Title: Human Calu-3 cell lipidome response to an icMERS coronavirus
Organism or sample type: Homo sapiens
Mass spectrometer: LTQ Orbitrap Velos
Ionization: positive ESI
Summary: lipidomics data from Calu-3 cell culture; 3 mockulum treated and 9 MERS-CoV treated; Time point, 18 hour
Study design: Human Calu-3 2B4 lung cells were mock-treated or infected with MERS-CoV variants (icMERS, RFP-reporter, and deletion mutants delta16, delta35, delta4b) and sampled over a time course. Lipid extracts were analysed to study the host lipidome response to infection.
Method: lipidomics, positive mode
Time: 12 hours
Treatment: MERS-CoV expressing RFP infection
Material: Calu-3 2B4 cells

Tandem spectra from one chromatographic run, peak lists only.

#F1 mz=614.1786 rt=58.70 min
# +++ (> 20 %)
355.1480, 356.1668, 357.1348, 358.1289, 359.1199
# ++ (5–20 %)
283.0797, 581.2311
# + (≤ 5 %)
221.1130, 222.1017, 223.1558, 269.1221, 281.0676, 282.1687, 284.0876, 285.1572, 373.1581, 374.1476, 375.1458, 580.1378, 596.0241, 597.2154

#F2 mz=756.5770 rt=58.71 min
# +++ (> 20 %)
146.9819, 184.0733, 551.5456, 697.5151
# ++ (5–20 %)
336.1861, 490.1887, 573.5338, 615.5653
# + (≤ 5 %)
95.0849, 102.1151, 113.0072, 133.1023, 140.9909, 220.9067, 221.0587, 239.2361, 273.2173, 274.2409, 284.8753, 396.9237, 571.5788, 575.9247, 579.5071, 582.1804, 607.8599

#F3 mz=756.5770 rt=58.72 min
# +++ (> 20 %)
614.8039, 615.6982
# ++ (5–20 %)
613.7484, 697.6530
# + (≤ 5 %)
419.4044

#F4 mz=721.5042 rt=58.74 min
# +++ (> 20 %)
184.0175
# ++ (5–20 %)
185.0228, 581.6763, 597.6765, 598.6249, 663.6223, 705.6856
# + (≤ 5 %)
364.2721, 575.6872, 580.6390, 703.7523

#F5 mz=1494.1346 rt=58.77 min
# +++ (> 20 %)
605.6292, 606.6906, 607.6215, 746.4927, 747.6007, 748.6385
# + (≤ 5 %)
734.6982, 760.7388, 788.8450

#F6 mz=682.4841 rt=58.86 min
# +++ (> 20 %)
297.3551, 664.6626, 665.5674
# ++ (5–20 %)
200.1982, 397.4897, 426.3975, 442.4636, 536.9186, 537.7047, 539.7633, 563.0098, 621.0920, 638.6209, 673.7773
# + (≤ 5 %)
145.1750, 195.1690, 237.1882, 266.1667, 286.3335, 339.4064, 351.4304, 356.3480, 372.4116, 409.4818, 464.4076, 495.5086, 520.7606, 526.8473, 538.5912, 569.5571, 584.6181, 608.8386, 622.8412, 636.6084, 650.5875, 652.7940

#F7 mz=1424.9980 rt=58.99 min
# +++ (> 20 %)
538.8029, 603.7244, 704.7293, 718.6890, 747.1569, 761.3975, 762.5051, 810.6899, 811.7987, 829.7809, 850.1868, 898.9487, 972.2208, 1062.8325, 1234.9677, 1237.0431, 1308.9008, 1350.4740, 1368.8037, 1407.1735
# ++ (5–20 %)
591.6129, 770.5551, 784.6171, 795.8097, 813.8763, 933.9506, 954.9742, 959.2889, 1058.6973, 1094.9637, 1158.6552, 1295.8916, 1364.0852, 1389.3149, 1390.1603, 1406.1185

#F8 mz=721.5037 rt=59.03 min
# +++ (> 20 %)
183.9979
# ++ (5–20 %)
185.1383, 580.7063
# + (≤ 5 %)
434.2443, 597.5710

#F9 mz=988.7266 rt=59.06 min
# +++ (> 20 %)
928.7028, 970.8292
# ++ (5–20 %)
352.2209, 378.3174, 625.7292, 646.7543, 650.3827, 664.7263, 685.3812, 774.3380, 781.7922, 808.7277, 825.7667, 826.9245, 836.8136, 856.8844, 865.5528, 868.8776, 889.8010, 896.8077, 914.8994, 930.8394, 944.7474, 971.6514
# + (≤ 5 %)
326.3533, 427.3829, 688.3674, 707.4733, 732.7618, 758.0328, 870.7611, 887.7960, 915.7173, 926.9935, 953.7704, 954.7333

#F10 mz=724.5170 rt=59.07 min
# +++ (> 20 %)
361.3071, 364.2628, 599.5995, 600.6267, 681.5463
# ++ (5–20 %)
386.2748, 577.6186, 578.6881, 583.5713, 706.6249
# + (≤ 5 %)
163.8822, 184.0965, 441.3494, 459.4391, 561.6035, 601.6431, 663.5483, 664.5527, 665.4967, 667.4880, 705.6918

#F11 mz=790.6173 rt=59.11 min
# +++ (> 20 %)
184.0103
# ++ (5–20 %)
184.9933
# + (≤ 5 %)
186.0263, 406.3405, 605.6210, 747.6763

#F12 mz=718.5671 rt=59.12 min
# +++ (> 20 %)
183.9886, 339.3098, 340.3105, 378.3094, 379.2979, 380.2731, 393.3229, 577.5729, 700.6133
# ++ (5–20 %)
326.3020, 341.3066, 364.2833, 365.2718, 392.2977, 394.3054, 699.6163
# + (≤ 5 %)
281.2740, 325.2466, 327.2906, 353.4226, 354.4293, 366.2651, 478.3345

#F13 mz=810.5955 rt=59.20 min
# +++ (> 20 %)
146.9820, 184.0735, 605.5511, 627.5324, 751.5242
# ++ (5–20 %)
467.2540, 628.5367, 810.6038
# + (≤ 5 %)
265.2531, 469.2686, 606.5538, 752.5298

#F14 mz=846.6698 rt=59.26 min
# +++ (> 20 %)
661.6561, 705.6125, 787.5848
# ++ (5–20 %)
183.9524, 660.6690, 786.5941, 788.6425, 846.6730
# + (≤ 5 %)
659.6952, 663.6459, 706.2332, 803.5992, 828.7607

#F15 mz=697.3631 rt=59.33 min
# +++ (> 20 %)
305.2918, 323.2878, 339.9933, 680.2148
# + (≤ 5 %)
678.5258

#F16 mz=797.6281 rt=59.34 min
# +++ (> 20 %)
183.9933, 657.6711
# ++ (5–20 %)
184.9875, 656.6825, 738.6247, 739.6318, 755.6378
# + (≤ 5 %)
615.7123, 655.6917

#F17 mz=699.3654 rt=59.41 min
# +++ (> 20 %)
305.2960, 323.3666, 324.3954, 340.1258, 342.1049, 682.3521
# ++ (5–20 %)
306.3130, 307.3062, 341.0565, 681.4007
# + (≤ 5 %)
294.3333, 682.9870

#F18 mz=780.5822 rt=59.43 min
# +++ (> 20 %)
387.3016, 388.3174, 390.3191, 392.3675, 393.3315, 394.3128, 418.3367, 639.6198, 721.5751, 762.6406
# ++ (5–20 %)
363.3151, 364.2639, 389.3167, 391.4397, 417.4340, 420.3422, 421.3376, 422.3383, 497.3484, 736.6014, 761.6887
# + (≤ 5 %)
294.3125, 295.2872, 359.3351, 360.2913, 361.3027, 640.3097, 737.5853

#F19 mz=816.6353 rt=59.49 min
# +++ (> 20 %)
183.9835, 184.9664
# ++ (5–20 %)
185.9686, 693.5380, 757.5869, 773.5870, 816.6320
# + (≤ 5 %)
369.2322, 798.8270

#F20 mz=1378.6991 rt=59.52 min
# +++ (> 20 %)
573.6069, 619.3406, 730.3766, 742.4691, 762.7272, 768.7432, 772.7565, 782.7491, 784.8114, 794.1158, 810.7013, 811.7611, 812.8348, 813.7384, 822.7487, 836.6176, 842.2905, 1012.7554, 1013.9019, 1014.8905, 1041.8047, 1121.1641, 1150.0083, 1207.2701, 1215.9119, 1294.1344, 1318.2499, 1319.0410, 1333.9208, 1343.1044, 1349.2144, 1361.1155

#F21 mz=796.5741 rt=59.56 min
# +++ (> 20 %)
184.0734, 369.3366, 655.5671
# + (≤ 5 %)
203.1796

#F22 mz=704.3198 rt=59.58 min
# +++ (> 20 %)
184.0732, 704.3240
# + (≤ 5 %)
107.0715, 129.0675, 139.8404, 165.8288, 197.2285, 204.1486, 308.0894, 326.6870, 354.3268, 390.2323, 436.3783, 490.0934, 538.9664, 682.0711

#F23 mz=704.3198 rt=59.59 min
# +++ (> 20 %)
184.0294, 340.3532, 364.2862, 365.3169, 366.3535, 392.3948, 563.6870, 685.8090, 686.7510
# ++ (5–20 %)
185.0879, 313.3830, 327.3091, 339.4149, 341.3282, 378.3919, 394.3992, 605.6669, 606.3970, 645.7056
# + (≤ 5 %)
390.3514, 393.4471, 463.5337, 485.6581, 490.5824, 584.8985, 622.6622, 642.8897, 644.5320, 661.7964, 668.7369, 669.6632, 675.0691, 687.7404

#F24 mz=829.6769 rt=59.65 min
# +++ (> 20 %)
184.0085, 811.7631
# ++ (5–20 %)
630.6945
# + (≤ 5 %)
309.2793, 644.6727, 769.8339, 770.6618, 786.7175

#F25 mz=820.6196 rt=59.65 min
# +++ (> 20 %)
184.0735, 615.5711, 637.5538, 761.5463, 820.6208
# ++ (5–20 %)
146.9821, 679.5596
# + (≤ 5 %)
164.0086, 657.5800, 777.5361

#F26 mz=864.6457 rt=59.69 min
# +++ (> 20 %)
183.9516, 679.6280, 782.6788, 805.6273
# ++ (5–20 %)
681.6287, 777.6582, 804.6350
# + (≤ 5 %)
552.4810, 657.7216, 680.7115, 763.6014, 846.8753

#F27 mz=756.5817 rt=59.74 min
# +++ (> 20 %)
364.2967, 392.3458, 393.3049, 394.2899, 615.6042
# ++ (5–20 %)
363.3213, 365.2818, 697.5578, 737.6552, 738.6445
# + (≤ 5 %)
483.4189, 696.5637

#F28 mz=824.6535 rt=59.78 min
# +++ (> 20 %)
183.9532, 683.6547, 765.6065
# ++ (5–20 %)
184.9169, 641.6035, 681.6766, 682.6699, 764.7054
# + (≤ 5 %)
766.5926

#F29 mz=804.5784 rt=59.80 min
# +++ (> 20 %)
183.9944, 418.3218, 605.6064, 760.6149
# ++ (5–20 %)
184.9668, 387.2974, 392.3169, 413.3018, 446.3726, 619.6425, 662.6705, 663.5895, 680.6377, 745.6082, 761.6110, 785.7090, 786.6917
# + (≤ 5 %)
359.3026, 420.3892, 444.3450, 679.7153, 681.5668, 746.6150, 759.7993

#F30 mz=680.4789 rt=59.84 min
# +++ (> 20 %)
311.3113, 624.5015, 662.6960, 663.6881
# ++ (5–20 %)
297.2828, 309.3046, 424.5032, 535.6660, 557.6015, 565.8204, 568.4473, 583.6841, 598.5040, 620.6350, 621.4345, 622.6844, 627.3429, 636.4762, 638.6086, 645.5779, 661.9590
# + (≤ 5 %)
307.1725, 341.3973, 368.2782, 423.4757, 518.5199, 534.7256, 561.6031, 581.5218, 582.7169, 608.5532, 618.2152, 619.6978, 637.6486, 644.0104, 644.6766

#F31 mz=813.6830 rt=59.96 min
# +++ (> 20 %)
184.0251, 628.6522, 753.6205
# ++ (5–20 %)
208.0207, 606.7446, 627.6829, 715.6103, 726.6965, 752.7042, 754.6333, 755.6517, 771.6962, 795.7994
# + (≤ 5 %)
185.0638, 605.6459, 629.7027, 630.7339, 714.8031, 725.8438, 770.8072

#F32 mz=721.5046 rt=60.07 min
# +++ (> 20 %)
184.0734
# ++ (5–20 %)
185.0771, 371.0471

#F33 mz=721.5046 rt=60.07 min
# +++ (> 20 %)
183.9679, 371.0287
# ++ (5–20 %)
184.8759, 703.6688
# + (≤ 5 %)
580.5848, 597.6498, 601.6035, 623.5767, 661.6320, 663.6862, 702.7723

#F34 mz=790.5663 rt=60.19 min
# +++ (> 20 %)
184.0172, 605.6329
# ++ (5–20 %)
184.9990, 747.6607
# + (≤ 5 %)
186.0219, 591.6205

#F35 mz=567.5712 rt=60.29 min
# +++ (> 20 %)
311.3450, 328.4041, 548.6659
# ++ (5–20 %)
312.3654, 329.3871, 549.6524

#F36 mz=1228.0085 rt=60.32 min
# +++ (> 20 %)
760.5804, 1209.8723
# ++ (5–20 %)
320.2218, 456.4131, 565.5608, 600.3967, 617.7476, 639.4559, 794.7354, 795.7052, 817.5995, 821.6146, 823.7561, 840.7135, 925.8530, 996.0021, 1000.5544, 1152.1299, 1153.2604, 1154.1820, 1167.9680, 1168.7308, 1193.2335
# + (≤ 5 %)
347.4174, 441.2791, 478.2277, 561.5362, 569.1697, 704.4850, 789.5396, 808.9233, 870.0354, 901.5276, 1108.6798, 1119.5950, 1172.4281

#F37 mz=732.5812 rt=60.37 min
# +++ (> 20 %)
340.3176, 364.3114, 365.2972, 366.2803, 367.3420, 368.3615, 369.3564, 392.3654, 393.3416, 394.2950, 714.6583
# ++ (5–20 %)
184.0293, 339.3340, 341.3127, 713.7054
# + (≤ 5 %)
266.2848, 267.3030, 391.4023, 419.3478, 420.3460, 591.5695

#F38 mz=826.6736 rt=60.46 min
# +++ (> 20 %)
184.0734, 185.0771
# ++ (5–20 %)
120.9662, 164.0085, 186.0778, 487.2222, 685.5539, 783.5298
# + (≤ 5 %)
125.0000, 222.0143, 335.3306

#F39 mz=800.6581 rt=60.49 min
# +++ (> 20 %)
183.9861, 659.7006
# ++ (5–20 %)
185.0077, 740.7509, 782.8182
# + (≤ 5 %)
186.0178, 657.8526, 658.7842, 757.7091

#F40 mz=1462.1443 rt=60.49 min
# +++ (> 20 %)
392.3765, 393.4446, 590.7552, 730.7148, 731.7393, 732.7369
# ++ (5–20 %)
339.3975, 340.3870, 364.3216, 365.3445, 463.4511, 566.1108, 589.0139, 589.7534, 927.9429, 955.0239, 982.1486, 982.9980, 1009.2974, 1142.2858, 1321.2906
# + (≤ 5 %)
308.0790, 368.4259, 369.3025, 568.6236, 591.6869, 712.9388, 713.8245, 714.6880, 756.9603, 770.8835, 772.7905, 796.7034, 921.9619, 954.0352, 1320.3152
